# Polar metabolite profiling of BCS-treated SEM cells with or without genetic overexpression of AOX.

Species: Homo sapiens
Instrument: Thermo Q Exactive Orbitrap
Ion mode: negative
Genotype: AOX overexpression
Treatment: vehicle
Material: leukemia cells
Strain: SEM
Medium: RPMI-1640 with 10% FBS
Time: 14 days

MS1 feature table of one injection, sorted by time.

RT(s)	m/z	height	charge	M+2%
578	690.174	6.6e4	-	-
578	302.052	6.6e4	-	-
578	227.165	5.8e4	-	-
578	90.971	5.3e4	-	-
579	380.047	8.0e4	-	-
580	329.112	4.5e5	1	-
580	146.053	3.7e5	-	-
580	185.155	1.9e5	-	-
580	366.068	8.0e4	-	-
580	659.233	6.0e4	-	-
581	112.988	9.2e5	-	-
581	257.981	3.7e5	-	-
581	115.040	3.3e5	-	-
581	131.035	3.2e5	-	-
581	350.073	2.2e5	1	-
581	358.091	1.2e5	-	-
581	135.045	1.1e5	-	-
581	178.992	1.1e5	-	-
581	320.063	1.0e5	-	-
581	170.028	8.1e4	-	-
581	125.061	7.8e4	-	-
581	116.080	7.5e4	-	-
581	505.143	7.5e4	-	-
581	688.214	6.2e4	-	-
583	130.051	6.6e5	-	-
583	114.019	2.2e5	-	-
583	550.117	1.5e5	1	-
583	156.030	1.1e5	-	-
583	112.040	9.7e4	-	-
583	173.046	7.6e4	-	-
583	93.019	7.5e4	-	-
583	351.093	7.2e4	-	-
583	100.986	7.2e4	-	-
583	568.131	5.4e4	-	-
583	251.165	5.1e4	-	-
584	435.078	5.0e5	1	6
584	154.027	3.9e5	-	-
584	95.962	1.9e5	-	-
584	228.064	1.8e5	-	-
584	220.032	1.0e5	-	-
